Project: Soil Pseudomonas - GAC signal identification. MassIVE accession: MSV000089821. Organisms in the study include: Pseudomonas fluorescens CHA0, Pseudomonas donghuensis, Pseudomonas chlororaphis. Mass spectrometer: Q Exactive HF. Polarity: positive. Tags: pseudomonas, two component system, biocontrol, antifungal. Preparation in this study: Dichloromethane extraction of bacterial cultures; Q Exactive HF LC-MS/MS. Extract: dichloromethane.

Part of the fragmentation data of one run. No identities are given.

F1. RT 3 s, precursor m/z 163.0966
mz,intensity
73.0473,31
75.0266,4
91.0577,100
93.0369,7
105.0702,2
121.0648,3
123.0803,3
135.0805,3
149.0446,9

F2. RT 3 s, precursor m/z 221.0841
mz,intensity
73.0473,39
91.0577,100
221.0853,10

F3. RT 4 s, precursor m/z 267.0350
mz,intensity
73.0473,47
91.0577,100
211.0254,8
220.2709,30
225.0437,7
229.0012,29
252.9831,20
267.0323,11

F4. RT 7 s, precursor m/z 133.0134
mz,intensity
58.9040,3
88.0219,100
91.0541,3
105.0701,15

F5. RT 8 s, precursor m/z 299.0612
mz,intensity
73.0472,12
81.0866,3
89.8634,4
91.0577,26
93.0541,8
227.0394,10
267.0195,6
268.9963,36
283.0498,17
285.0276,100
299.0605,9

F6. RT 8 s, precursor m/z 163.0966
mz,intensity
73.0473,31
75.0266,3
91.0577,100
93.0371,8
105.0702,4
121.0648,4
123.0805,3
135.0803,3
149.0448,11

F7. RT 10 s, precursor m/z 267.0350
mz,intensity
73.0473,63
91.0578,100
227.0229,11
229.0017,27
247.0113,12
252.9830,21
265.0203,14

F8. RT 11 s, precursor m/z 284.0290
mz,intensity
91.0578,33
149.8536,13
269.9788,100
270.0020,32

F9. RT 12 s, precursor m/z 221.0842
mz,intensity
73.0473,40
91.0577,100
93.0370,2
111.0808,2
121.0648,2
193.1586,2
221.0851,10

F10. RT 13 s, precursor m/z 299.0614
mz,intensity
61.0152,9
66.9942,8
73.0473,14
91.0575,27
164.1446,11
224.9732,18
259.7901,11
267.9997,10
268.9963,31
285.0276,100
299.0616,79

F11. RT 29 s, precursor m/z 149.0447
mz,intensity
66.0968,11
73.0472,36
75.0263,20
91.0577,100
93.0367,47
121.0284,31
121.0380,14
149.0450,61

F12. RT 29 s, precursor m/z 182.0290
mz,intensity
80.9455,6
116.9662,19
130.9817,20
131.9532,3
144.9973,15
154.1053,3
156.9974,7
159.0130,100
175.0078,3

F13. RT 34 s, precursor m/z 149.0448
mz,intensity
73.0472,38
75.0266,26
91.0579,100
93.0367,38
108.9229,12
121.0284,25
149.0447,48

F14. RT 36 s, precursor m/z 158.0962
mz,intensity
55.9349,6
72.0814,7
78.9975,9
95.0494,2
97.0079,38
106.9921,24
113.0597,7
125.0025,100
128.9508,3
130.0655,4
146.9617,4
153.9558,3
158.0962,99

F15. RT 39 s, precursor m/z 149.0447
mz,intensity
65.0393,18
73.0475,67
75.0267,39
91.0581,100
93.0372,68
121.0283,49
140.9008,13
149.0447,71

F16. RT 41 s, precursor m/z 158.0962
mz,intensity
55.9350,6
72.0814,7
78.9976,6
95.0495,2
97.0079,27
106.9921,17
113.0597,6
116.0707,2
125.0025,78
128.9507,3
130.0647,2
135.9451,2
146.9615,4
148.0175,2
153.9556,3
158.0963,100

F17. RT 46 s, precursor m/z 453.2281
mz,intensity
125.0133,5
125.9657,5
219.2459,30
331.3466,6
389.2115,15
417.2127,8
435.2151,20
453.2276,100

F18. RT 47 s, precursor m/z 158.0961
mz,intensity
55.9351,7
72.0814,7
78.9975,7
95.0492,3
95.0857,2
97.0079,32
106.9921,18
113.0600,6
125.0025,84
128.9509,4
130.0653,2
135.9452,2
146.9610,5
148.0185,2
153.9554,3
158.0962,100

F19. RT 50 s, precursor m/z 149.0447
mz,intensity
65.0389,10
73.0474,48
73.0811,8
75.0266,29
91.0578,100
92.8863,8
93.0371,44
121.0284,40
121.0385,15
149.0453,56

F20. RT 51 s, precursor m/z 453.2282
mz,intensity
75.8956,2
77.0321,2
96.8794,3
118.8590,2
177.0732,2
229.1133,2
239.8844,3
257.1077,4
259.0183,2
275.1171,4
303.3414,3
389.2126,10
407.2224,6
417.2106,5
435.2168,14
453.2281,100

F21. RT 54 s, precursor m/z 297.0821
mz,intensity
73.0473,17
91.0578,31
114.9605,3
141.9942,2
153.0650,3
166.0076,3
179.1167,3
190.7835,2
221.9942,5
225.0426,12
227.0111,9
239.0486,3
245.0215,10
251.0061,3
253.0280,3
253.0628,15
265.0191,4
266.9988,31
269.0571,13
271.0734,35
281.0501,16
283.0301,100
287.0682,8

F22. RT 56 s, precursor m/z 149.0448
mz,intensity
73.0474,45
75.0266,20
76.0689,9
79.0699,8
91.0578,100
93.0370,47
121.0284,37
121.0385,10
131.0327,9
149.0447,56

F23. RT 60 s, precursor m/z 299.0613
mz,intensity
80.9652,4
91.0576,10
93.9831,4
106.9937,4
122.0151,6
213.0811,5
221.9762,12
241.0778,6
269.0001,5
281.0515,6
283.0274,23
285.0290,28
287.0815,6
299.0610,100

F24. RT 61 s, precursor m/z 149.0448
mz,intensity
50.0692,9
65.0392,17
73.0475,57
75.0264,21
91.0577,100
93.0374,51
111.0452,12
121.0284,44
121.0401,20
149.0447,66

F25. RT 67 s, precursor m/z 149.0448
mz,intensity
54.0333,8
54.0713,9
57.9579,9
65.0391,15
66.9760,8
73.0473,37
75.0266,33
90.1016,9
91.0578,100
93.0374,50
96.9476,7
115.9699,18
121.0285,52
121.0373,11
121.0648,11
149.0444,70

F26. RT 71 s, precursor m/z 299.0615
mz,intensity
91.0574,11
227.0368,6
266.9991,5
268.9964,9
283.0305,15
285.0279,33
287.0818,12
299.0614,100

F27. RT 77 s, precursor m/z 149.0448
mz,intensity
64.0152,9
65.0391,15
73.0472,37
75.0265,24
91.0579,100
92.9718,8
93.0373,49
103.1020,8
115.9701,14
121.0287,44
121.0375,10
149.0450,72

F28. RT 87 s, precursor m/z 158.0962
mz,intensity
55.9350,9
72.0814,6
72.9375,2
78.9977,6
97.0079,30
106.9922,19
113.0598,6
116.0702,2
125.0025,85
128.9507,5
135.9450,2
146.9611,6
153.9556,3
158.0963,100

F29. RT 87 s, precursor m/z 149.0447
mz,intensity
73.0471,35
75.0266,25
91.0578,100
93.0370,52
115.9699,15
121.0284,27
121.0642,10
149.0448,53

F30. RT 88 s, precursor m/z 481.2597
mz,intensity
123.0122,6
303.3124,9
435.2556,7
463.2477,22
481.2599,100

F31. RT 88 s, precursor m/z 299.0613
mz,intensity
91.0572,6
186.0337,6
188.0491,12
224.0472,8
266.9986,6
268.9943,11
271.1216,8
283.0294,19
285.0290,26
299.0608,100

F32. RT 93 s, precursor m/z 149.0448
mz,intensity
73.0473,41
75.0266,19
91.0579,100
93.0366,39
115.9703,10
121.0283,33
121.0393,10
121.0642,12
149.0444,53

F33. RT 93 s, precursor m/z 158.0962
mz,intensity
55.9350,8
72.0814,6
72.9376,2
78.9976,6
88.9687,2
95.0492,2
97.0079,30
106.9921,17
113.0599,6
125.0025,80
128.9508,5
135.9449,2
146.9611,5
153.9560,3
158.0962,100

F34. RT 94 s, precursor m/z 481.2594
mz,intensity
70.9955,3
75.0781,4
148.0096,4
289.1319,8
303.3317,6
334.1660,5
352.1811,8
417.2423,6
438.0287,3
440.9074,4
445.2382,6
463.2472,15
481.2604,100

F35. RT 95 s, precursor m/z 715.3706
mz,intensity
84.9601,35
130.9146,6
225.0076,8
244.2097,5
285.1114,24
295.0957,9
303.1210,12
313.1064,100
331.1171,53
354.3623,6
399.3612,6

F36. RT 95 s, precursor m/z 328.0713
mz,intensity
50.0128,5
70.0659,11
134.0695,4
153.0651,7
156.9823,5
169.9898,5
195.0230,4
209.0012,6
210.0079,29
215.9444,5
220.9374,16
226.0030,34
228.0184,15
253.9982,100
254.0279,6
271.0009,6
272.0096,16
303.2963,4

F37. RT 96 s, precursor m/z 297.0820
mz,intensity
80.8919,20
88.0735,21
91.0579,48
186.0346,32
188.0495,63
227.1351,26
271.1243,44
283.0294,94
285.0288,100

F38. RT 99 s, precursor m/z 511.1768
mz,intensity
70.0655,6
85.9572,5
153.1545,5
258.0328,9
301.0397,15
303.3323,6
319.0133,9
319.0507,100
359.0797,7
410.9909,6

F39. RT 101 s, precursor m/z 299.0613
mz,intensity
73.0473,9
91.0578,8
143.0940,12
148.8637,6
186.0335,6
188.0492,9
202.1058,9
224.9019,10
227.0386,6
268.9949,11
283.0288,24
285.0287,32
299.0612,100

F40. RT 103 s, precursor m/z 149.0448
mz,intensity
65.0390,9
73.0474,39
75.0266,28
91.0578,100
93.0367,38
121.0284,37
121.0381,8
149.0447,49
